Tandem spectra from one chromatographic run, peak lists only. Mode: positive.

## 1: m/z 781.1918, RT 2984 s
195.005 / 3.6 | 226.954 / 2.2 | 285.010 / 1.2 | 297.081 / 1.2 | 299.076 / 1.2 | 355.061 / 1.8 | 356.074 / 4.0 | 357.069 / 2.0 | 358.072 / 1.3 | 359.027 / 1.2 | 359.060 / 1.3 | 371.102 / 2.8 | 372.107 / 2.5 | 373.092 / 1.3 | 393.298 / 2.7 | 413.273 / 1.2 | 433.094 / 1.2 | 781.189 / 100.0

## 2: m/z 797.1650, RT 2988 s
129.984 / 6.2 | 134.999 / 4.9 | 158.960 / 5.7 | 190.909 / 4.9 | 195.114 / 6.0 | 226.955 / 10.1 | 285.039 / 4.7 | 359.053 / 6.5 | 431.920 / 3.6 | 446.901 / 4.9 | 448.109 / 4.9 | 467.103 / 4.1 | 498.918 / 8.0 | 541.110 / 3.6 | 665.568 / 5.4 | 737.556 / 5.2 | 797.165 / 100.0

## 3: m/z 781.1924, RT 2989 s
195.004 / 1.2 | 223.064 / 0.9 | 226.949 / 0.7 | 297.084 / 0.6 | 298.085 / 0.6 | 299.064 / 0.9 | 355.070 / 1.2 | 356.072 / 1.5 | 357.068 / 2.9 | 360.029 / 0.6 | 362.929 / 0.7 | 371.102 / 1.8 | 372.105 / 1.1 | 373.100 / 1.1 | 393.300 / 0.7 | 430.095 / 0.8 | 430.911 / 0.6 | 781.190 / 100.0

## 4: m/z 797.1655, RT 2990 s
146.978 / 6.3 | 158.965 / 11.7 | 226.949 / 13.2 | 227.957 / 6.6 | 235.139 / 7.6 | 256.958 / 6.9 | 296.059 / 6.0 | 297.086 / 6.9 | 363.942 / 6.0 | 394.305 / 6.3 | 490.889 / 6.3 | 498.900 / 7.6 | 515.360 / 6.0 | 541.115 / 9.8 | 624.804 / 6.6 | 651.866 / 6.0 | 665.568 / 8.8 | 797.163 / 100.0

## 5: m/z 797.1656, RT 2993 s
226.950 / 17.4 | 267.236 / 5.8 | 285.041 / 4.4 | 359.055 / 13.4 | 363.941 / 5.8 | 433.069 / 7.3 | 467.127 / 6.1 | 523.266 / 5.8 | 541.127 / 9.0 | 739.552 / 4.1 | 797.163 / 100.0

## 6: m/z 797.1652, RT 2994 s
158.961 / 7.4 | 226.951 / 10.8 | 285.035 / 6.5 | 320.872 / 4.8 | 324.939 / 4.1 | 359.048 / 4.5 | 375.163 / 4.1 | 418.960 / 4.1 | 422.877 / 4.5 | 430.914 / 4.3 | 460.909 / 4.1 | 467.103 / 7.1 | 498.894 / 6.5 | 541.116 / 11.3 | 566.888 / 3.5 | 794.544 / 5.4 | 794.583 / 4.3 | 797.160 / 100.0

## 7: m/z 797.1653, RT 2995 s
158.968 / 8.4 | 164.014 / 4.1 | 176.969 / 4.3 | 194.999 / 5.9 | 226.953 / 5.9 | 294.935 / 3.7 | 309.988 / 3.7 | 359.052 / 7.6 | 363.933 / 3.7 | 431.077 / 3.7 | 455.291 / 4.3 | 467.098 / 5.7 | 488.854 / 3.7 | 502.890 / 4.1 | 541.125 / 4.1 | 639.831 / 4.1 | 661.504 / 4.3 | 797.161 / 100.0

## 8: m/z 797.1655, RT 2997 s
158.966 / 4.2 | 226.951 / 14.2 | 285.039 / 3.4 | 294.938 / 3.4 | 324.949 / 4.2 | 359.053 / 6.6 | 362.925 / 3.2 | 429.308 / 4.4 | 467.106 / 3.8 | 525.282 / 4.2 | 541.121 / 11.0 | 661.471 / 3.2 | 797.162 / 100.0

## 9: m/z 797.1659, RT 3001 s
158.968 / 3.5 | 163.070 / 3.3 | 196.106 / 3.7 | 210.971 / 3.7 | 226.952 / 6.0 | 294.928 / 2.8 | 359.054 / 7.9 | 409.148 / 3.7 | 441.916 / 3.5 | 467.097 / 7.6 | 541.125 / 4.9 | 661.514 / 3.5 | 793.478 / 3.5 | 794.571 / 3.7 | 797.159 / 100.0

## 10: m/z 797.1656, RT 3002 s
158.963 / 3.6 | 226.952 / 17.1 | 230.929 / 4.2 | 256.957 / 3.8 | 285.040 / 4.0 | 294.938 / 9.2 | 359.059 / 7.9 | 362.922 / 6.9 | 377.253 / 3.6 | 430.925 / 4.2 | 431.932 / 5.0 | 433.074 / 3.6 | 467.102 / 5.0 | 488.869 / 6.9 | 498.901 / 2.9 | 525.286 / 3.1 | 795.628 / 2.7 | 797.164 / 100.0

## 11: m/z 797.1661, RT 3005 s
158.964 / 4.9 | 198.979 / 3.0 | 226.952 / 6.8 | 294.939 / 3.4 | 298.925 / 2.6 | 359.058 / 2.7 | 362.919 / 2.4 | 375.090 / 2.6 | 430.933 / 2.6 | 467.099 / 4.6 | 524.854 / 2.7 | 541.119 / 9.1 | 542.122 / 3.3 | 615.197 / 2.6 | 643.580 / 2.8 | 783.440 / 2.6 | 794.482 / 2.7 | 797.163 / 100.0

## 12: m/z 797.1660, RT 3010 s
174.944 / 2.2 | 184.076 / 2.2 | 226.955 / 6.4 | 242.926 / 3.1 | 294.941 / 6.0 | 303.041 / 2.2 | 362.922 / 2.3 | 430.923 / 4.2 | 462.191 / 2.7 | 467.111 / 2.2 | 526.264 / 2.5 | 530.918 / 2.8 | 541.117 / 5.7 | 659.257 / 2.5 | 665.561 / 2.7 | 690.141 / 2.9 | 727.277 / 2.4 | 797.164 / 100.0

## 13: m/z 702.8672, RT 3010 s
158.965 / 24.2 | 226.952 / 100.0 | 227.955 / 6.3 | 294.939 / 23.9 | 362.927 / 19.9 | 430.915 / 9.6

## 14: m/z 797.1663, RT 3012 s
158.967 / 1.6 | 226.952 / 5.0 | 242.923 / 2.9 | 285.033 / 1.2 | 310.907 / 1.7 | 353.282 / 1.8 | 358.078 / 1.7 | 359.052 / 4.0 | 446.901 / 1.7 | 467.101 / 1.7 | 488.867 / 1.5 | 516.381 / 1.7 | 541.118 / 1.6 | 610.925 / 1.7 | 793.543 / 1.7 | 794.221 / 2.0 | 795.645 / 2.2 | 797.165 / 100.0

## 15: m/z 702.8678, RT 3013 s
158.965 / 12.7 | 226.952 / 100.0 | 227.956 / 4.5 | 294.941 / 21.6 | 362.928 / 20.2 | 430.914 / 5.2

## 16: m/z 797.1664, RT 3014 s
158.967 / 4.7 | 179.103 / 1.7 | 226.952 / 2.9 | 242.927 / 1.7 | 285.044 / 1.4 | 294.939 / 1.9 | 317.041 / 1.6 | 359.061 / 3.1 | 362.930 / 2.6 | 393.082 / 2.1 | 430.908 / 3.2 | 462.868 / 1.7 | 526.301 / 1.7 | 541.118 / 2.4 | 615.165 / 1.9 | 793.805 / 1.3 | 795.522 / 1.9 | 797.164 / 100.0

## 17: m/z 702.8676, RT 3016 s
158.965 / 25.8 | 226.953 / 100.0 | 228.958 / 4.6 | 294.940 / 17.9 | 362.928 / 12.0 | 430.918 / 4.1

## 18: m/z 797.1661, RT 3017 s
129.994 / 1.7 | 158.966 / 4.0 | 226.952 / 4.3 | 242.930 / 2.2 | 294.950 / 2.1 | 317.063 / 2.0 | 359.057 / 4.1 | 362.928 / 3.3 | 368.875 / 1.8 | 378.902 / 2.0 | 390.874 / 1.9 | 420.889 / 1.9 | 431.934 / 1.7 | 447.899 / 2.3 | 467.111 / 2.9 | 555.203 / 1.9 | 577.069 / 2.2 | 797.165 / 100.0

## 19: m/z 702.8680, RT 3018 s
158.965 / 11.5 | 226.953 / 100.0 | 227.955 / 7.5 | 294.941 / 17.5 | 362.928 / 19.4 | 430.914 / 8.5 | 498.912 / 4.8

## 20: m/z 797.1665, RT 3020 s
129.987 / 2.1 | 136.110 / 1.8 | 158.960 / 1.2 | 164.083 / 1.5 | 226.953 / 5.2 | 242.929 / 1.5 | 274.877 / 1.8 | 285.047 / 1.5 | 317.053 / 1.4 | 318.929 / 1.8 | 359.059 / 4.2 | 378.898 / 1.1 | 382.367 / 1.4 | 467.099 / 5.4 | 541.132 / 1.9 | 659.577 / 1.3 | 795.400 / 1.5 | 797.167 / 100.0

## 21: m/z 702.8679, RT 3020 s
158.965 / 17.9 | 226.953 / 100.0 | 294.940 / 20.2 | 362.929 / 20.2 | 430.914 / 8.6

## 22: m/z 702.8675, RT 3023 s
158.965 / 19.8 | 226.953 / 100.0 | 227.955 / 5.1 | 294.940 / 11.6 | 362.927 / 20.9 | 430.917 / 7.6

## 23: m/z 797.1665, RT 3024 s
106.954 / 2.0 | 141.114 / 2.6 | 150.988 / 2.6 | 158.964 / 2.6 | 190.907 / 2.2 | 226.956 / 4.4 | 227.967 / 2.1 | 242.926 / 3.3 | 259.913 / 2.3 | 294.942 / 3.2 | 326.883 / 3.1 | 359.060 / 4.3 | 378.907 / 2.1 | 430.918 / 2.2 | 487.233 / 2.1 | 541.128 / 3.1 | 612.418 / 2.7 | 797.168 / 100.0

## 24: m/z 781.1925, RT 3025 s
158.967 / 0.8 | 195.005 / 0.8 | 226.952 / 1.7 | 283.049 / 0.7 | 355.070 / 1.9 | 356.073 / 1.6 | 357.070 / 1.8 | 358.070 / 1.0 | 362.931 / 0.7 | 371.104 / 1.1 | 372.105 / 2.2 | 373.101 / 1.5 | 429.094 / 1.0 | 430.092 / 1.0 | 431.087 / 1.3 | 432.090 / 0.8 | 447.122 / 0.7 | 781.194 / 100.0

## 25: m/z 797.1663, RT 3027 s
135.002 / 2.0 | 158.968 / 5.6 | 184.077 / 2.6 | 195.104 / 1.9 | 210.976 / 1.9 | 226.956 / 4.1 | 242.931 / 3.3 | 294.947 / 2.6 | 311.923 / 2.1 | 348.308 / 2.3 | 357.072 / 1.9 | 359.064 / 4.1 | 362.938 / 3.9 | 430.914 / 3.0 | 431.903 / 1.9 | 541.122 / 3.3 | 795.598 / 2.1 | 797.167 / 100.0

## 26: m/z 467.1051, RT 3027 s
123.943 / 7.4 | 129.990 / 12.9 | 141.110 / 5.9 | 158.970 / 8.9 | 197.972 / 7.0 | 226.952 / 15.5 | 289.951 / 8.9 | 360.028 / 8.9 | 361.033 / 5.5 | 465.225 / 5.5 | 467.103 / 100.0

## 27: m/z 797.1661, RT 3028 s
106.944 / 2.4 | 158.968 / 2.4 | 242.929 / 4.0 | 252.958 / 2.2 | 256.962 / 2.4 | 265.964 / 2.3 | 294.990 / 2.6 | 310.914 / 2.4 | 359.056 / 3.1 | 387.133 / 2.3 | 430.919 / 2.4 | 433.077 / 3.2 | 467.107 / 4.1 | 488.897 / 2.2 | 533.195 / 2.4 | 663.571 / 2.4 | 789.579 / 2.3 | 797.168 / 100.0

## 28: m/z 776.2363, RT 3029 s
223.065 / 34.7 | 281.053 / 16.8 | 297.085 / 19.2 | 299.064 / 34.4 | 341.020 / 8.2 | 355.073 / 100.0 | 356.073 / 32.6 | 357.070 / 21.3 | 359.032 / 16.9 | 360.030 / 9.0 | 371.104 / 77.3 | 372.104 / 26.6 | 373.100 / 12.9 | 429.092 / 45.6 | 430.092 / 13.9 | 431.093 / 12.6 | 445.124 / 21.8 | 446.123 / 9.8

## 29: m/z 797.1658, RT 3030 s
141.112 / 2.9 | 146.980 / 2.7 | 158.961 / 4.4 | 164.005 / 3.6 | 174.941 / 3.4 | 210.997 / 3.1 | 226.951 / 6.1 | 242.921 / 4.5 | 346.960 / 2.5 | 362.925 / 5.3 | 392.927 / 2.5 | 430.923 / 2.7 | 467.116 / 3.3 | 498.917 / 3.3 | 511.372 / 2.5 | 570.879 / 2.8 | 582.573 / 2.5 | 797.164 / 100.0

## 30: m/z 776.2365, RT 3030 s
149.045 / 7.1 | 223.064 / 35.5 | 281.052 / 16.2 | 285.010 / 7.5 | 297.083 / 21.4 | 298.083 / 8.2 | 299.063 / 31.0 | 355.071 / 100.0 | 356.071 / 25.6 | 357.068 / 17.9 | 359.029 / 19.5 | 371.102 / 68.2 | 372.102 / 28.4 | 373.098 / 13.9 | 429.089 / 34.7 | 430.089 / 17.2 | 445.119 / 17.9 | 446.123 / 7.7

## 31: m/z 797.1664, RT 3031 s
141.116 / 3.0 | 158.959 / 2.7 | 164.010 / 4.8 | 207.995 / 3.7 | 223.079 / 2.8 | 226.953 / 6.1 | 281.925 / 3.5 | 362.935 / 5.4 | 415.936 / 3.3 | 420.879 / 2.7 | 459.018 / 2.7 | 467.103 / 2.6 | 474.959 / 2.7 | 523.459 / 2.7 | 541.113 / 4.8 | 695.905 / 2.7 | 768.542 / 2.8 | 797.157 / 100.0

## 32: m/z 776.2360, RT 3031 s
223.063 / 33.5 | 224.063 / 7.3 | 281.050 / 16.2 | 297.082 / 21.3 | 299.062 / 29.0 | 341.016 / 8.7 | 355.069 / 100.0 | 356.070 / 34.5 | 357.066 / 21.3 | 359.028 / 16.5 | 371.100 / 61.8 | 372.101 / 23.2 | 373.096 / 15.8 | 429.087 / 32.9 | 430.088 / 15.2 | 431.084 / 9.3 | 445.119 / 15.4 | 446.118 / 7.2

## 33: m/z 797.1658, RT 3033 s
158.966 / 8.1 | 184.074 / 5.7 | 207.992 / 3.9 | 224.064 / 3.3 | 226.948 / 8.1 | 242.921 / 5.5 | 254.987 / 4.9 | 264.931 / 4.3 | 294.936 / 3.9 | 335.207 / 3.9 | 339.052 / 3.9 | 359.051 / 4.1 | 540.880 / 4.5 | 541.110 / 3.3 | 541.153 / 4.1 | 702.883 / 3.9 | 781.595 / 4.1 | 797.160 / 100.0

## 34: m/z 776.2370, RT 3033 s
223.063 / 30.1 | 281.050 / 15.6 | 297.082 / 18.6 | 299.062 / 31.6 | 300.062 / 8.5 | 341.018 / 7.7 | 355.070 / 100.0 | 356.070 / 29.5 | 357.068 / 18.6 | 359.027 / 19.0 | 371.101 / 75.8 | 372.101 / 25.2 | 373.096 / 13.2 | 429.087 / 37.3 | 430.089 / 15.2 | 431.085 / 9.3 | 445.119 / 20.8 | 446.120 / 7.9

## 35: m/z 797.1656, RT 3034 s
112.091 / 4.1 | 134.115 / 6.2 | 153.049 / 4.7 | 158.968 / 7.5 | 162.046 / 4.3 | 164.003 / 7.3 | 175.135 / 6.2 | 185.147 / 4.7 | 207.993 / 5.8 | 226.952 / 15.9 | 239.106 / 5.8 | 259.077 / 4.1 | 277.847 / 4.1 | 295.954 / 4.1 | 405.364 / 4.3 | 449.129 / 4.3 | 660.659 / 4.5 | 797.161 / 100.0

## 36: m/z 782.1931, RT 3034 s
195.002 / 11.4 | 223.063 / 17.3 | 225.062 / 11.1 | 299.064 / 14.3 | 300.063 / 14.0 | 355.070 / 29.1 | 356.071 / 31.4 | 357.067 / 56.0 | 358.067 / 28.0 | 371.100 / 26.2 | 372.103 / 23.6 | 373.099 / 38.8 | 374.101 / 30.1 | 429.088 / 14.1 | 430.089 / 14.3 | 431.086 / 23.0 | 432.084 / 16.6 | 782.187 / 100.0

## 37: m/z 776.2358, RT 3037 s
223.064 / 30.9 | 224.065 / 9.2 | 281.052 / 13.8 | 297.083 / 23.7 | 299.063 / 36.2 | 300.062 / 8.2 | 341.018 / 8.8 | 355.072 / 100.0 | 356.072 / 33.9 | 357.070 / 18.7 | 359.030 / 19.7 | 371.103 / 74.1 | 372.103 / 24.0 | 373.098 / 14.6 | 429.090 / 38.3 | 430.090 / 13.8 | 431.087 / 8.0 | 445.121 / 20.4

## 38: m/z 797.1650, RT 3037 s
167.979 / 8.4 | 184.074 / 14.1 | 223.969 / 8.1 | 226.950 / 16.1 | 239.095 / 7.7 | 242.924 / 5.4 | 256.964 / 7.7 | 267.041 / 6.4 | 293.147 / 6.4 | 342.122 / 6.7 | 362.933 / 9.7 | 430.917 / 11.7 | 541.156 / 7.7 | 610.946 / 5.0 | 762.847 / 6.7 | 795.597 / 6.4 | 797.167 / 100.0

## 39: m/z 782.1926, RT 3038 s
223.064 / 42.5 | 299.066 / 38.7 | 301.060 / 34.0 | 355.072 / 75.1 | 356.071 / 73.8 | 357.069 / 100.0 | 358.072 / 38.1 | 360.031 / 24.5 | 361.029 / 24.3 | 371.104 / 42.8 | 372.104 / 55.5 | 373.102 / 87.6 | 374.102 / 43.1 | 429.090 / 35.6 | 430.091 / 43.1 | 431.087 / 42.8 | 447.121 / 32.1 | 782.190 / 100.0

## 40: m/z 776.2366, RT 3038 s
223.064 / 27.9 | 224.066 / 6.6 | 281.052 / 13.9 | 297.083 / 25.1 | 299.064 / 30.6 | 300.064 / 9.8 | 355.072 / 100.0 | 356.072 / 30.9 | 357.069 / 19.2 | 359.030 / 14.9 | 360.029 / 7.7 | 371.103 / 76.4 | 372.103 / 25.3 | 373.100 / 12.2 | 429.090 / 28.8 | 430.091 / 11.1 | 445.122 / 17.5 | 446.121 / 8.1

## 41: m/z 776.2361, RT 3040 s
223.063 / 35.6 | 281.051 / 17.2 | 297.083 / 26.0 | 299.062 / 31.4 | 300.063 / 9.7 | 341.017 / 9.1 | 355.070 / 100.0 | 356.070 / 34.5 | 357.069 / 19.2 | 359.028 / 15.7 | 371.101 / 79.3 | 372.101 / 26.9 | 373.099 / 18.4 | 429.089 / 38.9 | 430.089 / 13.8 | 431.089 / 9.6 | 445.121 / 21.6 | 446.121 / 10.2

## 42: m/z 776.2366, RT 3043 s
223.063 / 30.9 | 224.063 / 9.2 | 281.051 / 12.6 | 297.082 / 17.3 | 299.063 / 29.9 | 300.062 / 9.8 | 341.017 / 8.0 | 355.070 / 100.0 | 356.069 / 27.9 | 357.068 / 17.9 | 359.028 / 16.4 | 371.102 / 61.0 | 372.102 / 18.3 | 373.099 / 11.9 | 429.089 / 34.4 | 430.090 / 15.4 | 431.086 / 10.4 | 445.119 / 13.0

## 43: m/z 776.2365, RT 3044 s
149.044 / 9.6 | 223.064 / 39.8 | 281.053 / 18.3 | 297.083 / 23.6 | 299.061 / 38.0 | 341.020 / 9.9 | 355.070 / 100.0 | 356.072 / 28.7 | 357.067 / 21.3 | 359.028 / 19.8 | 371.102 / 67.1 | 372.103 / 35.2 | 373.098 / 15.6 | 429.089 / 30.3 | 430.088 / 14.9 | 431.089 / 9.6 | 445.120 / 18.2 | 446.121 / 10.7

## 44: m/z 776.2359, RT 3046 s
223.063 / 37.1 | 239.096 / 9.7 | 281.051 / 16.3 | 297.082 / 29.0 | 299.062 / 44.8 | 355.070 / 100.0 | 356.071 / 40.5 | 357.069 / 20.6 | 359.028 / 27.4 | 371.101 / 68.0 | 372.102 / 30.0 | 373.099 / 20.1 | 429.089 / 45.1 | 430.087 / 19.6 | 431.088 / 10.3 | 445.120 / 22.8 | 446.123 / 10.6 | 503.106 / 11.1

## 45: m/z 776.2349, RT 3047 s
223.063 / 35.9 | 281.052 / 15.7 | 297.082 / 19.6 | 299.062 / 35.7 | 300.060 / 12.3 | 355.070 / 100.0 | 356.073 / 24.6 | 357.067 / 18.3 | 359.028 / 21.6 | 371.101 / 66.5 | 372.101 / 27.2 | 373.100 / 13.0 | 429.089 / 34.9 | 430.086 / 12.5 | 431.086 / 9.9 | 445.118 / 19.4 | 446.121 / 9.9 | 503.107 / 8.3

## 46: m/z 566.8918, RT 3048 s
133.083 / 4.4 | 156.945 / 4.4 | 158.964 / 61.6 | 178.116 / 4.4 | 209.049 / 4.4 | 226.952 / 100.0 | 227.207 / 4.4 | 227.957 / 7.3 | 229.990 / 5.3 | 245.040 / 4.8 | 282.013 / 4.2 | 294.940 / 10.1 | 295.941 / 4.4 | 299.293 / 4.6 | 337.133 / 4.8 | 362.943 / 4.9 | 461.325 / 4.2 | 565.284 / 4.9

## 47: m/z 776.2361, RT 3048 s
223.064 / 39.2 | 281.051 / 12.0 | 297.083 / 26.5 | 299.062 / 31.1 | 300.062 / 13.0 | 341.020 / 10.1 | 355.070 / 100.0 | 356.070 / 39.0 | 357.068 / 23.1 | 359.027 / 25.6 | 360.031 / 10.3 | 371.101 / 67.6 | 372.102 / 23.8 | 373.096 / 16.7 | 429.089 / 39.3 | 430.091 / 18.1 | 431.084 / 10.2 | 445.120 / 16.5

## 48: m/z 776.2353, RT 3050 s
223.064 / 45.2 | 281.052 / 15.4 | 297.083 / 24.4 | 299.061 / 34.5 | 300.063 / 11.7 | 301.059 / 9.1 | 341.018 / 13.4 | 355.070 / 100.0 | 356.070 / 31.5 | 357.068 / 16.9 | 359.028 / 24.3 | 371.101 / 80.9 | 372.102 / 25.6 | 415.037 / 9.2 | 429.087 / 37.7 | 431.084 / 10.4 | 445.120 / 18.2 | 446.122 / 11.4

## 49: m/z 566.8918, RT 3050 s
120.971 / 6.4 | 156.953 / 5.6 | 158.964 / 57.1 | 159.965 / 8.1 | 162.169 / 4.7 | 179.025 / 6.1 | 207.119 / 4.9 | 226.951 / 100.0 | 227.957 / 7.1 | 294.936 / 4.7 | 295.951 / 4.9 | 363.170 / 4.9 | 365.102 / 6.1 | 368.945 / 4.7 | 413.240 / 4.7 | 462.297 / 4.7 | 499.257 / 4.9 | 565.292 / 6.4

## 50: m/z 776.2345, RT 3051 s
223.063 / 39.6 | 281.051 / 12.9 | 297.082 / 38.3 | 299.062 / 37.1 | 341.019 / 13.1 | 355.070 / 90.4 | 356.071 / 33.0 | 357.070 / 23.1 | 359.029 / 20.7 | 360.026 / 15.8 | 371.102 / 100.0 | 372.100 / 22.4 | 373.096 / 22.4 | 429.088 / 38.9 | 430.087 / 13.3 | 431.089 / 16.1 | 445.121 / 21.4 | 446.119 / 19.8

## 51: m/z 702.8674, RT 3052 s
99.080 / 5.0 | 105.001 / 5.0 | 117.088 / 4.8 | 124.059 / 4.8 | 133.086 / 4.8 | 138.056 / 5.7 | 145.125 / 5.0 | 158.965 / 17.0 | 225.035 / 5.9 | 226.952 / 100.0 | 228.957 / 5.7 | 294.942 / 18.4 | 297.094 / 5.2 | 339.009 / 5.2 | 359.030 / 8.6 | 362.929 / 17.0 | 430.913 / 12.0 | 498.901 / 5.2

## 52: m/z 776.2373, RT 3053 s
223.065 / 53.3 | 281.052 / 22.8 | 297.084 / 34.4 | 299.064 / 58.3 | 300.062 / 12.1 | 355.071 / 100.0 | 356.072 / 35.3 | 357.069 / 29.3 | 359.028 / 20.4 | 371.102 / 90.6 | 372.104 / 37.0 | 373.097 / 17.2 | 415.037 / 13.7 | 429.090 / 40.2 | 430.088 / 12.6 | 431.088 / 12.9 | 445.125 / 24.4 | 446.118 / 12.1

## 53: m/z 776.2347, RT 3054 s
223.064 / 41.5 | 224.063 / 17.2 | 281.053 / 23.2 | 297.083 / 24.9 | 299.062 / 48.1 | 341.018 / 12.0 | 355.071 / 100.0 | 356.069 / 42.2 | 357.070 / 22.6 | 359.026 / 19.7 | 371.101 / 75.2 | 372.103 / 32.8 | 373.103 / 17.8 | 429.092 / 41.4 | 430.090 / 22.0 | 431.086 / 24.9 | 445.119 / 21.5 | 503.108 / 13.8

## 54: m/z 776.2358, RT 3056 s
223.063 / 51.7 | 224.065 / 19.6 | 239.095 / 20.0 | 281.048 / 19.6 | 297.083 / 47.2 | 299.062 / 58.3 | 300.065 / 36.7 | 355.072 / 100.0 | 356.073 / 21.8 | 357.070 / 29.8 | 359.027 / 28.5 | 360.031 / 21.2 | 371.103 / 81.7 | 372.103 / 42.1 | 373.099 / 17.2 | 429.091 / 60.4 | 430.090 / 26.0 | 445.120 / 18.0

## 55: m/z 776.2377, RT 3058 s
184.074 / 17.8 | 223.065 / 47.1 | 281.054 / 20.1 | 282.054 / 15.9 | 297.082 / 69.1 | 299.063 / 41.8 | 300.065 / 20.9 | 355.071 / 93.0 | 356.073 / 43.5 | 357.070 / 37.6 | 359.031 / 27.0 | 371.105 / 100.0 | 372.106 / 20.9 | 415.040 / 16.7 | 429.090 / 47.9 | 430.089 / 21.7 | 445.120 / 23.7 | 503.107 / 20.9

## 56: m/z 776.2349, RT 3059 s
184.074 / 18.9 | 204.085 / 22.6 | 223.066 / 41.1 | 281.053 / 17.0 | 297.084 / 27.2 | 299.063 / 57.7 | 355.072 / 98.1 | 356.069 / 40.7 | 357.065 / 21.9 | 359.032 / 43.4 | 360.023 / 20.8 | 371.102 / 100.0 | 372.105 / 60.4 | 373.097 / 23.4 | 429.091 / 42.3 | 445.122 / 26.4 | 504.107 / 19.3 | 633.580 / 17.4

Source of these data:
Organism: Pseudomonas aeruginosa
Instrument: maXis
Preparation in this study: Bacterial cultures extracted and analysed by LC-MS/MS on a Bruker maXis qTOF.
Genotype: phzF2 transposon insertion mutant
Strain: PAO1 phzF2 transposon mutant
Project: Paeruginosa PAO1 - PhzF2 metabolomics
